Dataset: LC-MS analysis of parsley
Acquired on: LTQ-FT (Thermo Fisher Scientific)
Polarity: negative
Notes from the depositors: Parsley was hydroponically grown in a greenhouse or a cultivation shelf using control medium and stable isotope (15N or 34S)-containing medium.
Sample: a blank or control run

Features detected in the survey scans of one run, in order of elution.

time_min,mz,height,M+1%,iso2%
40.70,480.4407,1.1e3,-,-
40.70,613.8907,9.0e2,-,-
40.70,690.6276,8.8e2,-,-
40.70,552.5022,8.0e2,-,-
40.83,526.1828,9.8e2,-,-
40.83,736.6534,8.1e2,-,-
40.97,581.5898,1.5e3,-,-
40.97,650.0038,1.4e3,-,-
40.97,613.8984,1.0e3,-,-
41.05,526.2034,1.3e3,-,-
41.18,581.5743,1.3e3,-,-
41.22,649.9952,1.1e3,-,-
41.27,480.4467,9.3e2,-,-
41.39,613.9030,8.7e2,-,-
41.51,581.5995,1.3e3,-,-
41.55,526.2104,1.2e3,-,-
41.55,480.4529,1.0e3,-,-
41.55,690.6463,8.3e2,-,-
41.59,736.6738,9.1e2,-,-
41.63,690.6333,8.3e2,-,-
41.75,526.2303,9.5e2,-,-
41.75,581.6229,9.2e2,-,-
41.80,581.6131,1.2e3,-,-
41.80,650.0344,1.1e3,-,-
41.80,526.2223,1.0e3,-,-
41.80,480.4645,8.2e2,-,-
41.83,1381.2820,8.1e2,-,-
41.83,690.6613,8.0e2,-,-
41.87,526.2124,1.2e3,-,-
41.87,650.0202,1.2e3,-,-
41.87,480.4578,8.2e2,-,-
41.92,613.9102,8.9e2,-,-
42.30,526.2066,1.1e3,-,-
42.30,1381.2405,8.5e2,-,-
42.34,736.6890,8.2e2,-,-
42.43,581.5797,9.1e2,-,-
42.59,526.2197,1.3e3,-,-
42.59,1381.2632,8.5e2,-,-
42.64,581.6078,1.4e3,-,-
42.64,480.4632,9.9e2,-,-
42.64,613.9194,8.9e2,-,-
42.81,650.0183,1.1e3,-,-
42.89,613.8939,9.0e2,-,-
42.89,736.6692,8.2e2,-,-
42.93,526.1976,1.1e3,-,-
42.93,480.4433,1.0e3,-,-
42.93,1381.2223,8.9e2,-,-
43.10,581.5858,1.4e3,-,-
43.10,650.0053,1.3e3,-,-
43.15,526.2051,1.4e3,-,-
43.15,552.5149,8.3e2,-,-
43.19,581.6115,1.1e3,-,-
43.28,650.0159,1.1e3,-,-
43.36,581.6032,1.4e3,-,-
43.36,650.0259,1.2e3,-,-
43.36,526.2138,1.1e3,-,-
43.36,480.4563,8.4e2,-,-
43.45,581.6226,1.1e3,-,-
43.45,526.2310,1.0e3,-,-
43.54,526.1902,1.0e3,-,-
43.62,526.2096,1.2e3,-,-
43.67,480.4513,8.5e2,-,-
43.75,649.9889,1.1e3,-,-
43.75,526.1808,1.1e3,-,-
43.75,690.6121,8.2e2,-,-
43.84,581.5774,1.3e3,-,-
43.84,526.1892,1.3e3,-,-
43.84,480.4344,9.1e2,-,-
43.84,736.6663,8.6e2,-,-
43.93,581.5603,1.3e3,-,-
43.93,526.1741,1.2e3,-,-
43.93,649.9770,1.2e3,-,-
43.93,480.4246,8.9e2,-,-
43.93,613.8688,8.7e2,-,-
44.02,526.1966,1.3e3,-,-
44.10,526.1872,1.2e3,-,-
44.10,736.6535,8.5e2,-,-
44.14,1381.2268,9.3e2,-,-
44.19,581.5916,1.5e3,-,-
44.19,613.8989,9.7e2,-,-
44.28,581.5858,1.3e3,-,-
44.32,526.2013,1.3e3,-,-
44.32,650.0093,1.2e3,-,-
44.32,480.4465,9.9e2,-,-
44.32,690.6322,9.1e2,-,-
44.41,526.2233,9.4e2,-,-
44.49,650.0280,1.2e3,-,-
44.53,480.4351,8.8e2,-,-
44.57,581.5662,1.1e3,-,-
44.57,649.9821,9.1e2,-,-
44.57,736.6537,8.3e2,-,-
44.57,480.4279,8.0e2,-,-
44.65,526.1997,1.2e3,-,-
44.65,581.5879,1.2e3,-,-
44.65,613.8975,8.7e2,-,-
44.86,190.9282,1.0e3,-,-
44.86,190.9279,9.4e2,-,-
44.90,336.8585,2.3e3,-,-
44.90,526.1877,1.2e3,-,-
44.90,190.9287,1.1e3,-,-
44.90,480.4316,9.1e2,-,-
45.13,336.8585,2.2e3,-,-
45.13,650.0322,1.2e3,-,-
45.13,526.2191,1.2e3,-,-
45.18,581.6089,1.3e3,-,-
45.18,480.4612,8.9e2,-,-
45.23,581.5976,1.4e3,-,-
45.23,613.9152,8.9e2,-,-
45.23,1381.2559,8.9e2,-,-
45.37,743.4854,1.0e3,-,-
45.41,581.5787,1.3e3,-,-
45.41,650.0001,1.1e3,-,-
45.41,526.1884,1.1e3,-,-
45.41,1381.2040,8.2e2,-,-
45.41,613.8907,8.2e2,-,-
45.41,736.6622,8.0e2,-,-
45.46,581.5883,1.2e3,-,-
45.46,690.6335,8.6e2,-,-
45.49,650.0140,1.3e3,-,-
45.49,613.9020,8.9e2,-,-
45.67,336.8586,3.9e3,-,-
45.67,190.9282,1.7e3,-,-
45.67,408.7886,1.5e3,-,-
45.67,482.7889,1.5e3,-,-
45.67,554.7183,1.4e3,-,-
46.21,211.0979,1.1e3,25,-
46.21,649.9897,1.0e3,-,-
46.25,650.0199,1.2e3,-,-
46.25,613.9086,9.5e2,-,-
46.25,736.6869,9.3e2,-,-
46.30,526.2089,1.3e3,-,-
46.30,211.0971,1.0e3,26,-
46.30,480.4519,9.5e2,-,-
46.37,239.0927,8.6e2,-,-
46.51,581.5784,1.3e3,-,-
46.51,650.0003,1.2e3,-,-
46.51,581.5702,1.0e3,-,-
46.51,526.1847,9.0e2,-,-
46.51,613.8887,9.0e2,-,-
46.57,526.1916,1.3e3,-,-
46.57,480.4361,9.6e2,-,-
46.57,690.6243,8.0e2,-,-
46.68,554.7188,4.1e3,-,-
46.68,408.7886,3.2e3,-,-
46.68,190.9287,2.8e3,-,-
46.68,190.9281,2.5e3,-,-
46.68,340.8359,1.0e3,-,-
46.68,146.9383,1.0e3,-,-
46.82,581.5841,1.2e3,-,-
46.82,736.6652,8.4e2,-,-
46.82,480.4426,8.2e2,-,-
46.90,480.4533,8.4e2,-,-
46.95,650.0288,1.1e3,-,-
47.01,340.8359,1.8e3,-,-
47.01,334.8634,1.4e3,-,-
47.01,352.8539,1.3e3,-,-
47.01,146.9385,1.1e3,-,-
47.21,526.2002,1.0e3,-,-
47.39,480.4605,8.6e2,-,-
47.52,650.0157,1.2e3,-,-
47.52,613.9033,9.9e2,-,-
47.52,480.4460,9.6e2,-,-
47.52,736.6808,9.1e2,-,-
47.72,581.5720,1.0e3,-,-
47.72,649.9912,8.9e2,-,-
47.77,336.8587,1.9e3,-,-
47.87,581.5905,1.4e3,-,-
48.00,649.1405,2.1e3,29,-
48.00,526.2098,1.3e3,-,-
48.07,605.1508,8.1e2,-,-
48.13,581.6053,1.3e3,-,-
48.13,526.2147,1.1e3,-,-
48.13,650.0270,1.1e3,-,-
48.13,480.4579,9.1e2,-,-
48.13,613.9157,8.9e2,-,-
48.24,581.5856,1.1e3,-,-
48.30,336.8587,2.4e3,-,-
48.30,482.7887,1.3e3,-,-
48.30,650.0021,1.1e3,-,-
48.30,526.1943,1.1e3,-,-
48.30,190.9281,1.0e3,-,-
48.30,408.7885,9.6e2,-,-
48.30,554.7188,9.2e2,-,-
48.41,1381.2390,8.7e2,-,-
48.44,360.2392,2.7e3,14,-
48.56,581.5939,1.5e3,-,-
48.56,526.2059,1.4e3,-,-
48.56,650.0152,1.2e3,-,-
48.56,552.5150,8.4e2,-,-
48.56,690.6396,8.2e2,-,-
48.67,581.6099,1.4e3,-,-
48.67,736.6981,8.2e2,-,-
48.81,581.5802,1.2e3,-,-
48.86,190.9280,1.4e3,-,-
48.86,482.7888,1.0e3,-,-
49.02,650.0566,8.4e2,-,-
49.06,650.0322,1.1e3,-,-
49.06,480.4660,8.9e2,-,-
49.06,736.6998,8.4e2,-,-
49.11,526.2189,1.3e3,-,-
49.11,480.4601,8.0e2,-,-
49.15,482.7890,3.1e3,-,-
49.15,408.7886,3.0e3,-,-
49.15,554.7187,2.9e3,-,-
49.15,190.9283,2.2e3,-,-
49.15,613.9155,8.9e2,-,-
49.15,613.9212,8.6e2,-,-
49.22,581.6044,1.3e3,-,-
49.22,650.0241,1.3e3,-,-
49.22,526.2103,1.3e3,-,-
49.22,736.6910,9.0e2,-,-
49.25,650.0489,8.2e2,-,-
49.40,581.5922,1.2e3,-,-
49.40,1381.2366,8.3e2,-,-
49.48,480.4406,8.4e2,-,-
49.53,650.0114,1.2e3,-,-
49.53,736.6763,8.3e2,-,-
49.61,736.6573,8.4e2,-,-
49.70,480.4321,8.8e2,-,-
49.78,526.1959,9.4e2,-,-
49.82,526.1849,1.3e3,-,-
49.82,1381.1848,8.3e2,-,-
49.87,581.5648,1.3e3,-,-
49.87,649.9831,1.1e3,-,-
49.87,613.8788,8.5e2,-,-
49.97,336.8587,3.3e3,-,-
49.97,190.9281,1.4e3,-,-
50.19,480.4617,8.5e2,-,-
50.28,480.4517,8.3e2,-,-
50.28,592.3699,7.9e2,-,-
50.33,650.0186,1.2e3,-,-
50.44,384.0004,9.7e2,-,-
50.64,581.6106,1.3e3,-,-
50.64,526.2197,1.2e3,-,-
50.64,613.9201,8.8e2,-,-
50.64,736.6990,8.4e2,-,-
50.71,650.0347,1.1e3,-,-
50.71,1381.2741,8.5e2,-,-
50.77,581.6199,1.2e3,-,-
50.77,526.2277,1.0e3,-,-
50.77,650.0438,1.0e3,-,-
50.77,480.4699,8.7e2,-,-
50.77,613.9295,7.9e2,-,-
50.93,480.4543,8.8e2,-,-
51.04,187.0971,8.3e2,-,-
51.04,736.6890,8.2e2,-,-
51.08,526.2118,1.3e3,-,-
51.08,650.0271,1.2e3,-,-
51.08,480.4605,9.9e2,-,-
51.08,613.9100,9.3e2,-,-
51.08,1105.0243,8.1e2,-,-
51.13,690.6554,8.0e2,-,-
51.18,526.1957,8.4e2,-,-
51.33,526.2273,1.2e3,-,-
51.37,581.6195,1.3e3,-,-
51.42,650.0363,9.2e2,-,-
51.64,581.5810,1.3e3,-,-
51.64,650.0023,1.1e3,-,-
51.64,526.1940,1.0e3,-,-
51.64,613.8891,8.6e2,-,-
51.86,581.5917,1.0e3,-,-
51.95,650.0472,7.9e2,-,-
51.98,581.6312,1.1e3,-,-
51.98,650.0579,9.9e2,-,-
51.98,526.2381,9.2e2,-,-
52.08,581.6133,1.4e3,-,-
52.08,526.2287,9.9e2,-,-
52.08,480.4636,8.5e2,-,-
52.08,1381.2906,8.1e2,-,-
52.17,526.2128,1.0e3,-,-
52.21,1381.2625,8.2e2,-,-
52.26,581.5944,1.2e3,-,-
52.26,650.0138,1.1e3,-,-
52.26,325.1844,1.1e3,-,-
52.46,650.0500,9.7e2,-,-
52.50,526.2261,1.1e3,-,-
52.50,581.6267,9.4e2,-,-
52.59,480.4679,8.5e2,-,-
52.72,581.6385,1.2e3,-,-
52.72,650.0648,1.1e3,-,-
52.72,526.2446,9.8e2,-,-
52.82,650.0152,1.0e3,-,-
52.86,613.9266,9.8e2,-,-
52.86,736.7088,8.1e2,-,-
52.97,581.5943,1.2e3,-,-
52.97,613.9042,8.1e2,-,-
53.13,526.2308,1.2e3,-,-
53.13,650.0461,1.0e3,-,-
53.13,214.1445,9.9e2,-,-
53.13,526.2410,8.3e2,-,-
53.13,613.9325,8.2e2,-,-
53.13,480.4729,8.0e2,-,-
53.17,581.6218,1.3e3,-,-
53.17,214.1452,1.2e3,-,-
53.17,736.7169,9.7e2,-,-
53.17,1381.3077,8.6e2,-,-
53.23,480.4579,8.4e2,-,-
53.46,526.2057,1.4e3,-,-
53.46,581.5951,1.4e3,-,-
53.46,650.0158,1.3e3,-,-
53.46,480.4506,9.5e2,-,-
53.46,736.6883,9.3e2,-,-
53.46,552.5180,8.2e2,-,-
53.52,613.9081,9.7e2,-,-
53.57,581.5983,1.3e3,-,-
53.72,581.6181,1.1e3,-,-
53.90,581.5948,1.4e3,-,-
53.90,1381.2451,8.9e2,-,-
53.90,480.4499,8.3e2,-,-
53.95,526.2165,1.3e3,-,-
54.01,1465.9683,8.7e2,39,-
54.07,650.0286,1.3e3,-,-
54.07,736.6957,9.4e2,-,-
54.07,613.9171,9.3e2,-,-
54.07,480.4603,9.0e2,-,-
54.11,649.9988,1.1e3,-,-
54.11,736.6614,8.0e2,-,-
54.30,581.6237,1.1e3,-,-
54.30,650.0513,8.9e2,-,-
54.30,526.2329,8.8e2,-,-
54.45,581.6145,1.4e3,-,-
54.45,650.0383,1.2e3,-,-
54.45,526.2240,1.2e3,-,-
54.45,480.4667,9.6e2,-,-
54.45,613.9254,9.4e2,-,-
54.45,736.7068,9.0e2,-,-
54.56,613.9039,9.5e2,-,-
54.68,1265.9815,8.1e2,-,-
54.74,526.1954,1.2e3,-,-
54.74,649.9980,1.2e3,-,-
54.74,480.4393,8.7e2,-,-
54.74,330.9799,8.6e2,-,-
54.79,690.6179,8.1e2,-,-
54.85,526.1867,1.3e3,-,-
54.85,581.5751,1.3e3,-,-
54.85,613.8840,9.6e2,-,-
54.85,480.4321,9.2e2,-,-
54.85,736.6593,8.7e2,-,-
55.09,581.6068,1.4e3,-,-
55.09,526.2166,1.4e3,-,-
55.09,650.0289,1.3e3,-,-
55.09,613.9117,1.1e3,-,-
55.09,690.6496,9.2e2,-,-
55.21,581.5869,1.5e3,-,-
55.21,526.1984,1.4e3,-,-
55.21,650.0090,1.4e3,-,-
55.21,480.4441,9.5e2,-,-
55.38,736.6888,9.0e2,-,-
55.44,650.0177,1.3e3,-,-
55.44,480.4502,9.8e2,-,-
55.49,1381.2450,8.7e2,-,-
55.66,526.2056,1.2e3,-,-
55.78,581.5851,1.3e3,-,-
55.78,526.1977,1.3e3,-,-
55.78,690.6349,9.4e2,-,-
55.78,736.6786,8.8e2,-,-
55.96,581.5752,1.6e3,-,-
55.96,526.1899,1.1e3,-,-
56.02,526.1810,9.9e2,-,-
56.20,526.2073,1.1e3,-,-
56.27,581.5951,1.2e3,-,-
56.33,526.1989,1.2e3,-,-
56.45,581.5852,1.4e3,-,-
56.58,613.8839,1.0e3,-,-
56.58,736.6549,1.0e3,-,-
56.64,581.5662,1.5e3,-,-
56.64,526.1774,1.4e3,-,-
56.64,649.9801,1.3e3,-,-
56.64,480.4261,1.1e3,-,-
56.64,613.8724,1.1e3,-,-
56.64,736.6407,8.9e2,-,-
56.70,552.4987,8.0e2,-,-
56.76,581.6183,1.1e3,-,-
56.76,526.2181,8.2e2,-,-
56.83,480.4557,8.0e2,-,-
56.95,526.1870,1.4e3,-,-
56.95,649.9927,1.4e3,-,-
56.95,480.4338,1.1e3,-,-
57.07,380.9767,1.1e3,-,-
57.13,581.5854,1.3e3,-,-
57.13,613.8959,8.9e2,-,-
57.19,526.1988,1.2e3,-,-
57.19,480.4438,8.8e2,-,-
57.26,1381.2241,8.9e2,-,-
57.32,581.5783,1.6e3,-,-
57.32,690.6199,8.6e2,-,-
57.38,526.1929,1.4e3,-,-
57.38,650.0035,1.3e3,-,-
57.38,736.6668,1.0e3,-,-
57.38,480.4397,1.0e3,-,-
57.49,326.1879,9.7e2,-,-
57.61,581.6080,1.3e3,-,-
57.61,526.2144,1.1e3,-,-
57.61,480.4563,9.8e2,-,-
57.61,275.1687,8.2e2,-,-
57.67,526.2210,1.0e3,-,-
57.73,613.9112,9.5e2,-,-
57.80,736.6409,9.3e2,-,-
57.86,228.1608,1.4e3,-,-
57.86,480.4483,1.0e3,-,-
